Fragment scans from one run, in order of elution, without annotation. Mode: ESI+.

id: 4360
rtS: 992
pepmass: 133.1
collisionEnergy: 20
mz: [70.1, 116.1, 71.1]
relInt: [100, 18, 4]

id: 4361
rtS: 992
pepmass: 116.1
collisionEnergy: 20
mz: [70.1, 116.1, 71.1]
relInt: [100, 7, 6]

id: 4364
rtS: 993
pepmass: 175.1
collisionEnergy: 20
mz: [70.1, 118.1]
relInt: [100, 53]

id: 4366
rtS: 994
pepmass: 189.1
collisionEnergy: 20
mz: [84.1, 144.1, 189.1, 130.1]
relInt: [100, 66, 44, 15]

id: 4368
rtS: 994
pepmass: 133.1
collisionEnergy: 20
mz: [70.1, 116.1, 71.1]
relInt: [100, 20, 4]

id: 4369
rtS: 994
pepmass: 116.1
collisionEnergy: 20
mz: [70.1, 116.1, 71.1]
relInt: [100, 8, 6]

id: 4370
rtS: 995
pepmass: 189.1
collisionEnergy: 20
mz: [84.1, 144.1, 189.1, 130.1, 172.1]
relInt: [100, 56, 40, 18, 12]

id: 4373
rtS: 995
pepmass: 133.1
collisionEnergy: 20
mz: [70.1, 116.1, 71.1]
relInt: [100, 18, 5]

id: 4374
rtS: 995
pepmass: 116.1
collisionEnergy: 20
mz: [70.1, 116.1, 71.1]
relInt: [100, 10, 7]

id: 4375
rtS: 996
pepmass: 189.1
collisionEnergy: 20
mz: [84.1, 144.1, 189.1, 130.1, 86.1]
relInt: [100, 50, 44, 18, 11]

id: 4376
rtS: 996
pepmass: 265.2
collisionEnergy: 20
mz: [133.1, 116.1, 70.1, 115.1, 134.1, 117.1]
relInt: [100, 58, 24, 12, 6, 5]

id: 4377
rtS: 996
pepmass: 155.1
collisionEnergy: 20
mz: [110.1]
relInt: [100]

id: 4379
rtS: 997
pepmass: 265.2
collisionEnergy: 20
mz: [133.1, 116.1, 70.1, 115.1, 134.1]
relInt: [100, 50, 18, 14, 5]

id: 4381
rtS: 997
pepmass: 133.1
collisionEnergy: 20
mz: [70.1, 116.1, 71.1]
relInt: [100, 20, 4]

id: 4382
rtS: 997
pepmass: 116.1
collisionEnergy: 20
mz: [70.1, 116.1, 71.1]
relInt: [100, 13, 8]

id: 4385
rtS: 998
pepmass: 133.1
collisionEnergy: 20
mz: [70.1, 116.1, 71.1]
relInt: [100, 16, 4]

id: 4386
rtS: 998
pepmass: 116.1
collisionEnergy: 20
mz: [70.1, 116.1, 71.1]
relInt: [100, 14, 6]

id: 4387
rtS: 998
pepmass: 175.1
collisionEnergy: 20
mz: [70.1, 118.1]
relInt: [100, 36]

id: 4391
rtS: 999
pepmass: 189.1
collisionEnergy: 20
mz: [84.1, 144.1, 189.1, 130.1, 86.1, 172.1]
relInt: [100, 58, 46, 18, 11, 10]

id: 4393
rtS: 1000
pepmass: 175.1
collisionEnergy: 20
mz: [70.1, 175.1, 118.1]
relInt: [100, 27, 26]

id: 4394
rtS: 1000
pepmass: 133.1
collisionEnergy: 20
mz: [70.1, 116.1, 71.1]
relInt: [100, 18, 4]

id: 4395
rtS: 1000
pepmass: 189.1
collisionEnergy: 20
mz: [84.1, 144.1, 189.1, 130.1, 172.1, 126.1]
relInt: [100, 57, 56, 16, 11, 9]

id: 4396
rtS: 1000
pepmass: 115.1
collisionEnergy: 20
mz: [70.1]
relInt: [100]

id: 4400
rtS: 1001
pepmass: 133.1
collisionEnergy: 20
mz: [70.1, 116.1, 71.1, 115.1]
relInt: [100, 17, 4, 2]

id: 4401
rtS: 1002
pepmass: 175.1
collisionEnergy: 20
mz: [70.1, 116.1]
relInt: [100, 23]

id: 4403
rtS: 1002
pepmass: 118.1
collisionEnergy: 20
mz: [70.1, 118.1, 71.1]
relInt: [100, 93, 20]

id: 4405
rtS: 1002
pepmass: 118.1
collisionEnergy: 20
mz: [70.1, 118.1, 72.1]
relInt: [100, 77, 19]

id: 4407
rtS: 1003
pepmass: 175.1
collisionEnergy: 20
mz: [70.1, 175.1]
relInt: [100, 31]

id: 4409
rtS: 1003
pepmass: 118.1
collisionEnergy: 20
mz: [70.1, 118.1]
relInt: [100, 91]

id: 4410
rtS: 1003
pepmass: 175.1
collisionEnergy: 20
mz: [70.1]
relInt: [100]

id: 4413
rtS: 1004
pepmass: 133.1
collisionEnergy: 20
mz: [70.1, 116.1, 71.1, 115.1]
relInt: [100, 19, 4, 2]

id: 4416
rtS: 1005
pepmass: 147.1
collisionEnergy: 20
mz: [84.1, 130.1]
relInt: [100, 18]

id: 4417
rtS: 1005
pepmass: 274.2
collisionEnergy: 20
mz: [274.2, 99.0]
relInt: [100, 94]

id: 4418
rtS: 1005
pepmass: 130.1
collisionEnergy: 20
mz: [70.1, 116.1, 84.1]
relInt: [100, 15, 4]

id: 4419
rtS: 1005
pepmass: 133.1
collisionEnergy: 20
mz: [70.1, 116.1, 71.1]
relInt: [100, 20, 5]

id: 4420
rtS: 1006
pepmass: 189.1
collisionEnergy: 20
mz: [84.1, 189.1, 144.1, 130.1]
relInt: [100, 77, 71, 25]

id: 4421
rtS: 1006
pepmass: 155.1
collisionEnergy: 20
mz: [110.1]
relInt: [100]

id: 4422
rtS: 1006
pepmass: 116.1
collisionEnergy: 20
mz: [70.1, 116.1]
relInt: [100, 15]

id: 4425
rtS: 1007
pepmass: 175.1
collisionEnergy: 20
mz: [70.1, 116.1, 175.1]
relInt: [100, 27, 23]

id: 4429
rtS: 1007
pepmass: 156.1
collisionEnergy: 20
mz: [99.0, 110.1]
relInt: [100, 79]

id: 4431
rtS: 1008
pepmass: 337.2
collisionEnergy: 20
mz: [337.2]
relInt: [100]

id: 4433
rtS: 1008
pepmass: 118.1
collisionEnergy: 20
mz: [118.1, 70.1]
relInt: [100, 87]

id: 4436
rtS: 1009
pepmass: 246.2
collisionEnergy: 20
mz: [246.2, 228.2]
relInt: [100, 26]

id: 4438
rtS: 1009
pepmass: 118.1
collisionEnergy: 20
mz: [118.1, 70.1]
relInt: [100, 69]

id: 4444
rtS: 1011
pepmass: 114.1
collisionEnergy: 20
mz: [70.1]
relInt: [100]

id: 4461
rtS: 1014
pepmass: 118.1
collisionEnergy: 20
mz: [118.1, 70.1]
relInt: [100, 40]

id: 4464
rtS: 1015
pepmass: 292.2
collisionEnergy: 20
mz: [118.1]
relInt: [100]

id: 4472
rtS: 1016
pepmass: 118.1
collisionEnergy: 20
mz: [118.1, 70.1]
relInt: [100, 49]

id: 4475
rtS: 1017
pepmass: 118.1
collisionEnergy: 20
mz: [118.1, 70.1, 72.1]
relInt: [100, 34, 31]

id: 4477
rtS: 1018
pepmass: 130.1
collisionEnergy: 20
mz: [70.1]
relInt: [100]

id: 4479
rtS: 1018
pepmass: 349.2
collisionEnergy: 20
mz: [175.1]
relInt: [100]

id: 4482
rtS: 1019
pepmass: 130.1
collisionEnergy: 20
mz: [70.1]
relInt: [100]

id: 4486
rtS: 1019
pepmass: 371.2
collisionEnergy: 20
mz: [197.1]
relInt: [100]

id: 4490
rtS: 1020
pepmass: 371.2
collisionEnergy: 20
mz: [197.1, 179.1]
relInt: [100, 19]

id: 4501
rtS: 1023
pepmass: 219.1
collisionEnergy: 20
mz: [99.0, 219.1]
relInt: [100, 47]

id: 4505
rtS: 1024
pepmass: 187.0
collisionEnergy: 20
mz: [105.0]
relInt: [100]

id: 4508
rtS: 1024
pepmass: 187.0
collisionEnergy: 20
mz: [105.0]
relInt: [100]

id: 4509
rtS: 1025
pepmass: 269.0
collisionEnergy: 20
mz: [105.0, 187.0]
relInt: [100, 10]

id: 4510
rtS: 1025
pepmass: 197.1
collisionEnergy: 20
mz: [179.1, 138.1]
relInt: [100, 82]

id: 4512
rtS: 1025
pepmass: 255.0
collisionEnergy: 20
mz: [105.0, 91.0, 187.0]
relInt: [100, 21, 6]

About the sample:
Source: Homo sapiens
MS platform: Bruker Impact II QqTOF
This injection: method: HILIC; SeQuant ZIC-pHILIC Column; Bruker Impact II QqTOF; clinical group: compensated NAFLD-related cirrhosis; material: serum; chromatography: HILIC; SeQuant ZIC-pHILIC Column
Project: Cirrhosis-related metabolomics study
